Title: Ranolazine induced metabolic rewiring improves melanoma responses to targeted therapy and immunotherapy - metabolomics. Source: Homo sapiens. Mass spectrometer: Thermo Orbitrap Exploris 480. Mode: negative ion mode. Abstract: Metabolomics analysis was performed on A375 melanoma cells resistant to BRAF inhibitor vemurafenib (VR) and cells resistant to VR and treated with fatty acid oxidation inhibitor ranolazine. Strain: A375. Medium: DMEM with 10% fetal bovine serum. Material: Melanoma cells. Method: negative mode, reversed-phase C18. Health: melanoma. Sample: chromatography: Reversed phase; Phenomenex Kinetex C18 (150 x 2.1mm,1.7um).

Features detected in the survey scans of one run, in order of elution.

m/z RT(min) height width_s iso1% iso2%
160.911 2.96 5.9e4 4 - -
539.326 2.96 5.3e4 1 - -
157.052 2.97 6.8e5 1 - -
171.067 2.97 5.9e5 1 - -
159.067 2.97 3.4e5 1 - -
145.051 2.97 1.8e5 1 - -
138.971 2.97 1.4e5 3 - -
185.082 2.97 9.9e4 5 - -
140.986 2.97 8.1e4 11 - -
159.030 2.97 7.4e4 3 - -
115.051 2.97 5.5e4 4 - -
129.092 2.97 5.3e4 1 - -
199.170 2.97 5.2e4 3 - -
641.591 2.98 8.4e4 4 61 -
273.134 2.98 5.9e4 5 - -
125.900 2.98 5.6e4 2 - -
160.937 2.98 5.2e4 6 - -
641.573 2.98 1.3e5 4 58 -
442.266 2.98 6.6e4 4 - -
661.542 2.98 6.2e4 2 - -
689.497 2.98 5.3e4 2 - -
759.519 2.99 4.5e5 5 - -
331.264 2.99 4.5e5 2 22 -
875.565 2.99 1.0e5 8 - -
240.077 2.99 8.0e4 9 - -
446.242 2.99 7.0e4 3 - -
597.368 2.99 6.2e4 4 - -
257.139 2.99 5.2e4 5 - -
127.040 2.99 5.1e4 15 - -
677.550 2.99 6.5e5 19 - -
312.299 2.99 1.4e5 5 - -
680.549 2.99 1.3e5 4 - -
430.215 2.99 1.1e5 2 - -
168.034 2.99 9.5e4 4 - -
389.237 2.99 6.9e4 5 - -
389.258 2.99 6.0e4 4 - -
185.155 2.99 5.7e4 3 - -
88.004 3.00 2.5e5 8 - -
122.976 3.00 1.3e5 25 - -
654.461 3.00 1.1e5 3 - -
80.917 3.00 7.8e4 22 - -
327.180 3.00 7.8e4 8 - -
712.493 3.00 7.4e4 4 - -
373.279 3.00 6.2e4 4 - -
743.524 3.00 5.4e4 4 - -
213.077 3.00 5.2e4 7 - -
128.010 3.01 6.6e5 5 - -
512.362 3.01 5.2e5 23 - -
449.295 3.01 1.8e5 5 - -
269.212 3.01 6.3e4 7 - -
789.527 3.01 5.7e4 3 - -
969.569 3.01 5.3e4 6 - -
405.304 3.01 5.3e4 4 - -
365.228 3.01 1.0e5 3 - -
141.924 3.01 5.0e4 9 - -
201.957 3.01 5.0e4 11 - -
112.986 3.01 6.6e5 2 - -
389.326 3.01 2.5e5 6 - -
65.015 3.01 2.0e5 2 - -
398.258 3.01 7.0e4 3 - -
111.000 3.01 6.6e4 3 - -
98.025 3.01 5.4e4 5 - -
85.030 3.01 4.9e4 19 - -
116.926 3.02 1.6e5 4 - -
136.991 3.02 5.2e4 2 - -
539.326 3.02 5.1e4 4 - -
223.028 3.02 4.9e4 1 - -
341.270 3.02 2.5e5 2 - -
849.550 3.02 1.4e5 7 56 -
506.289 3.02 6.5e4 3 - -
199.098 3.02 5.1e4 4 - -
915.588 3.03 2.4e5 5 29 -
377.290 3.03 1.8e5 11 - -
822.650 3.03 1.0e5 4 - -
337.311 3.03 9.5e4 4 - -
366.222 3.03 5.6e4 14 - -
442.266 3.03 5.6e4 6 - -
393.111 3.04 4.9e4 2 - -
155.002 3.05 3.2e5 24 - -
684.420 3.05 2.9e5 4 32 -
669.401 3.05 1.8e5 3 41 -
68.996 3.05 1.1e5 14 - -
871.570 3.05 9.9e4 6 47 -
395.293 3.05 5.1e4 8 - -
243.160 3.05 5.0e4 10 - -
914.585 3.05 6.2e5 7 - -
659.372 3.05 4.1e5 4 53 -
686.391 3.05 2.7e5 4 - -
741.331 3.05 1.5e5 4 51 -
143.991 3.05 1.4e5 17 - -
97.328 3.05 7.3e4 3 - -
662.373 3.05 6.8e4 5 - -
297.244 3.05 5.9e4 2 - -
357.280 3.06 8.5e4 1 - -
683.417 3.06 7.4e5 4 - -
102.957 3.06 5.5e4 4 - -
687.394 3.06 9.2e4 4 - -
93.001 3.06 5.7e4 8 - -
131.990 3.06 5.7e4 13 - -
661.368 3.07 1.6e5 4 - -
491.359 3.07 1.0e5 2 30 -
513.366 3.07 7.3e4 10 - -
599.526 3.08 5.2e5 1 22 -
368.266 3.08 3.5e5 10 9 -
242.176 3.08 1.6e5 2 - -
467.315 3.08 1.5e5 2 - -
468.282 3.08 1.4e5 7 - -
123.902 3.08 1.2e5 19 - -
687.578 3.08 9.3e4 3 54 -
513.355 3.08 9.0e4 18 - -
65.170 3.08 7.5e4 2 - -
367.269 3.08 7.5e4 7 - -
302.073 3.08 5.8e4 12 - -
229.067 3.08 5.2e4 6 - -
259.119 3.08 4.9e4 5 - -
65.059 3.08 2.6e5 3 - -
495.318 3.08 2.3e5 3 - -
879.635 3.08 1.4e5 2 44 -
897.814 3.08 7.7e4 3 - -
65.057 3.08 6.8e4 3 - -
562.440 3.08 6.6e4 4 - -
231.087 3.08 6.3e4 13 - -
116.035 3.08 6.3e4 2 - -
273.098 3.08 5.9e4 9 - -
355.158 3.08 5.3e4 2 - -
100.004 3.08 5.3e4 6 - -
367.254 3.08 5.0e4 5 - -
533.455 3.09 3.6e5 2 35 -
227.401 3.09 2.8e5 5 - -
323.220 3.09 2.1e5 3 - -
291.210 3.09 1.1e5 3 - -
317.251 3.09 9.0e4 2 - -
512.290 3.09 6.6e4 7 - -
315.254 3.09 5.7e4 2 - -
276.058 3.09 5.3e4 6 - -
511.473 3.09 7.2e5 2 43 7
301.239 3.09 2.6e5 2 - -
807.603 3.09 7.6e4 3 78 -
259.013 3.09 5.1e4 7 - -
340.210 3.10 1.5e5 3 - -
118.927 3.10 5.6e5 19 - -
135.895 3.10 4.1e5 16 - -
313.192 3.10 2.5e5 3 19 28
137.892 3.10 1.2e5 13 - -
65.170 3.10 9.0e4 2 - -
848.666 3.10 8.4e4 8 - -
496.321 3.10 6.9e4 3 - -
797.534 3.10 6.7e4 3 - -
115.004 3.10 6.6e4 12 - -
661.527 3.10 5.4e4 2 - -
207.106 3.10 5.2e4 3 - -
417.340 3.10 6.8e5 9 29 -
729.626 3.10 6.5e5 3 53 14
614.358 3.10 3.6e5 17 45 -
87.009 3.10 3.2e5 14 - -
161.914 3.10 2.2e5 21 - -
277.051 3.10 1.9e5 22 - -
561.438 3.10 1.4e5 4 - -
160.937 3.10 5.3e4 10 - -
704.569 3.11 2.8e5 14 - -
572.482 3.11 2.4e5 8 - -
761.516 3.11 2.0e5 2 - -
338.240 3.11 1.9e5 3 - -
419.151 3.11 1.8e5 19 - -
613.559 3.11 1.3e5 6 - -
596.348 3.11 1.3e5 10 37 -
680.478 3.11 1.2e5 11 - -
599.501 3.11 1.0e5 2 - -
822.649 3.11 8.2e4 2 - -
515.282 3.11 8.0e4 7 - -
579.357 3.11 7.7e4 10 - -
574.479 3.11 7.7e4 7 - -
215.051 3.11 7.3e4 11 - -
588.528 3.11 7.0e4 2 - -
612.382 3.11 6.7e4 9 - -
97.328 3.11 6.4e4 1 - -
789.593 3.11 6.1e4 3 - -
153.869 3.11 5.7e4 11 - -
137.941 3.11 5.5e4 12 - -
776.553 3.11 5.1e4 4 - -
898.816 3.11 5.1e4 3 - -
419.239 3.11 4.9e4 3 - -
160.911 3.11 6.4e4 6 - -
185.118 3.11 6.0e4 3 - -
221.082 3.11 5.1e4 7 - -
146.966 3.12 9.0e4 12 - -
102.957 3.12 5.2e4 9 - -
369.259 3.13 5.7e4 14 - -
429.213 3.13 3.2e5 4 - -
377.237 3.13 2.1e5 2 - -
485.271 3.13 1.5e5 18 - -
705.571 3.13 1.4e5 4 - -
611.526 3.13 1.4e5 2 35 -
393.295 3.13 1.4e5 5 - -
755.641 3.13 1.3e5 2 51 -
573.485 3.13 9.9e4 4 - -
367.270 3.13 7.7e4 4 - -
97.328 3.13 7.4e4 2 - -
521.334 3.13 6.1e4 2 - -
185.155 3.13 4.9e4 2 - -
363.252 3.14 1.9e5 2 26 -
142.020 3.14 9.3e4 10 - -
339.207 3.14 7.1e4 2 - -
317.225 3.14 6.5e4 2 - -
538.387 3.14 6.1e4 4 - -
537.489 3.14 5.6e4 2 - -
103.040 3.14 5.1e4 7 - -
639.557 3.14 2.1e5 5 - -
349.236 3.14 5.6e4 2 - -
106.041 3.15 5.4e5 2 - -
596.526 3.15 7.8e4 6 - -
393.293 3.15 1.1e5 3 - -
97.328 3.16 5.7e4 1 - -
362.283 3.16 5.2e4 2 - -
276.054 3.16 6.7e4 6 - -
125.900 3.16 5.4e4 6 - -
627.354 3.16 5.1e4 2 - -
920.632 3.17 5.2e4 6 56 -
116.925 3.17 1.1e5 1 - -
113.024 3.17 4.9e4 10 - -
119.947 3.18 1.2e5 15 - -
420.296 3.18 1.1e5 2 - -
640.561 3.18 7.7e4 5 - -
377.299 3.18 7.0e4 6 - -
104.331 3.18 7.0e4 3 - -
367.271 3.19 5.4e4 2 - -
157.051 3.19 1.9e5 1 - -
307.264 3.19 2.1e5 2 26 -
393.295 3.19 1.7e5 4 - -
417.304 3.19 1.3e5 2 - -
680.549 3.19 1.3e5 7 - -
418.344 3.19 1.2e5 4 - -
429.195 3.19 9.8e4 3 - -
585.360 3.19 8.0e4 8 - -
731.436 3.19 6.6e4 7 - -
681.480 3.19 6.1e4 10 - -
112.986 3.20 7.0e5 5 - -
275.054 3.20 4.9e5 21 - -
106.041 3.20 4.7e5 2 - -
221.121 3.20 4.1e5 18 11 -
175.080 3.20 5.3e4 16 - -
341.174 3.21 5.4e5 12 13 38
446.170 3.21 1.3e5 13 - -
417.205 3.21 7.1e4 2 - -
229.108 3.21 5.7e4 5 - -
367.216 3.21 5.1e4 7 - -
441.250 3.21 4.9e4 2 - -
538.377 3.21 7.5e4 6 - -
98.025 3.21 6.6e4 10 - -
298.070 3.22 5.6e4 10 - -
199.170 3.22 5.4e4 2 - -
128.010 3.22 4.9e5 10 - -
92.928 3.22 8.1e4 11 - -
97.328 3.22 5.8e4 2 - -
897.587 3.22 5.8e4 10 - -
365.219 3.23 4.6e5 11 - -
83.058 3.23 1.9e5 2 - -
132.900 3.23 1.5e5 5 - -
305.197 3.23 3.3e5 11 18 13
594.376 3.23 1.1e5 11 - -
171.048 3.23 7.0e4 9 - -
538.387 3.23 5.7e4 3 - -
429.213 3.24 4.6e5 2 19 -
821.647 3.24 1.5e5 7 - -
429.195 3.24 7.3e4 2 - -
309.174 3.24 5.4e4 6 - -
118.970 3.24 9.3e4 15 - -
847.443 3.24 1.1e5 4 - -
535.403 3.24 9.3e4 4 - -
269.249 3.25 6.7e5 3 20 -
599.544 3.25 1.0e5 2 41 -
823.646 3.25 6.8e4 6 - -
656.459 3.25 6.7e4 4 - -
366.222 3.25 7.1e4 6 - -
94.925 3.25 5.1e4 11 - -
112.986 3.26 6.9e5 5 - -
425.185 3.26 9.5e4 6 - -
421.149 3.26 9.1e4 22 - -
160.937 3.26 7.9e4 3 - -
420.153 3.26 5.2e4 2 - -
83.025 3.27 7.1e5 2 - -
83.058 3.27 4.3e5 3 - -
201.957 3.28 6.7e4 1 - -
829.521 3.28 6.5e4 5 - -
172.958 3.28 5.5e4 1 - -
902.584 3.28 9.3e4 9 - -
111.000 3.28 5.8e4 3 - -
116.926 3.28 1.1e5 5 - -
114.949 3.28 8.0e4 2 - -
240.081 3.28 5.3e4 2 - -
83.058 3.29 6.0e5 2 - -
417.346 3.29 3.0e5 4 - -
417.291 3.29 1.4e5 3 - -
618.485 3.29 1.1e5 4 - -
78.919 3.29 8.0e4 6 - -
98.819 3.29 7.1e4 2 - -
420.331 3.29 5.5e5 5 - -
785.670 3.29 2.9e5 2 - -
831.694 3.29 1.6e5 2 - -
702.597 3.29 1.5e5 22 - -
433.333 3.29 1.1e5 4 - -
739.511 3.29 1.1e5 3 - -
793.558 3.29 9.9e4 3 - -
776.544 3.29 8.5e4 5 - -
789.527 3.29 7.2e4 2 - -
201.077 3.30 5.8e4 4 - -
79.513 3.30 2.0e5 2 - -
701.539 3.30 7.4e4 3 - -
79.624 3.30 7.2e4 1 - -
65.015 3.31 4.7e5 2 - -
157.052 3.31 2.9e5 2 - -
248.080 3.31 8.6e4 5 - -
702.508 3.31 8.5e4 3 - -
746.513 3.32 7.3e5 4 - -
194.049 3.32 6.2e5 2 - -
641.573 3.32 6.2e5 4 56 -
98.320 3.32 5.5e5 3 - -
104.331 3.32 5.4e5 4 - -
714.508 3.32 5.3e5 3 - -
533.352 3.32 5.2e5 3 46 -
83.169 3.32 5.1e5 3 - -
473.385 3.32 4.7e5 3 - -
180.034 3.32 4.3e5 15 - -
326.188 3.32 3.4e5 2 - -
617.482 3.32 2.8e5 4 - -
738.509 3.32 2.5e5 3 - -
85.949 3.32 2.2e5 1 - -
728.524 3.32 2.2e5 1 - -
720.498 3.32 2.2e5 3 - -
772.529 3.32 2.1e5 3 - -
688.492 3.32 2.1e5 2 - -
340.203 3.32 2.0e5 2 - -
477.289 3.32 1.9e5 4 50 -
196.028 3.32 1.9e5 4 - -
98.819 3.32 1.8e5 2 - -
298.156 3.32 1.7e5 2 - -
736.529 3.32 1.6e5 4 - -
873.650 3.32 1.6e5 3 60 -
698.513 3.32 1.6e5 2 - -
288.073 3.32 1.5e5 4 - -
611.384 3.32 1.5e5 4 - -
786.673 3.32 1.5e5 3 - -
683.565 3.32 1.5e5 2 - -
788.524 3.32 1.4e5 3 - -
835.533 3.32 1.4e5 2 - -
832.696 3.32 1.4e5 3 - -
104.582 3.32 1.4e5 4 - -
168.034 3.32 1.3e5 4 - -
683.583 3.32 1.3e5 3 - -
98.319 3.32 1.3e5 3 - -
98.571 3.32 1.3e5 3 - -
449.295 3.32 1.3e5 2 - -
313.165 3.32 1.2e5 4 - -
757.566 3.32 1.2e5 2 - -
551.362 3.32 1.1e5 3 - -
465.307 3.32 1.1e5 2 - -
104.330 3.32 1.1e5 4 - -
100.827 3.32 1.0e5 3 - -
515.432 3.32 9.4e4 4 - -
80.280 3.32 9.1e4 4 - -
712.493 3.32 9.0e4 5 - -
266.151 3.32 8.9e4 4 - -
611.329 3.32 7.7e4 3 - -
149.995 3.32 7.7e4 8 - -
157.087 3.32 7.1e4 3 - -
86.060 3.32 6.1e4 6 - -
200.986 3.32 6.0e4 7 - -
227.399 3.32 6.1e5 3 - -
901.581 3.32 1.6e5 8 - -
762.508 3.32 1.6e5 3 - -
677.449 3.32 1.0e5 1 - -
116.926 3.33 1.2e5 3 - -
201.077 3.33 5.2e4 4 - -
248.973 3.33 1.8e5 20 - -
131.990 3.33 6.5e4 4 - -
647.306 3.34 7.7e4 7 - -
215.033 3.34 6.4e4 2 - -
117.931 3.34 5.7e4 3 - -
829.522 3.34 7.2e4 5 - -
333.280 3.34 5.3e4 1 - -
111.000 3.35 8.5e4 1 - -
231.087 3.35 6.0e4 4 - -
418.302 3.35 5.8e4 3 - -
80.917 3.36 7.4e4 22 - -
168.989 3.36 7.3e4 7 - -
166.994 3.36 6.5e4 2 - -
160.911 3.36 5.7e4 18 - -
106.041 3.37 1.9e5 1 - -
229.108 3.37 5.5e4 2 - -
136.892 3.38 3.0e5 1 - -
295.264 3.39 1.1e5 2 - -
160.937 3.39 6.2e4 5 - -
824.647 3.39 5.3e4 2 - -
418.343 3.39 9.9e4 4 - -
158.912 3.39 8.0e4 2 - -
421.300 3.39 7.5e4 7 - -
371.138 3.39 5.4e4 3 - -
653.573 3.39 5.4e4 2 - -
376.279 3.39 5.1e4 4 - -
227.401 3.40 3.3e5 5 - -
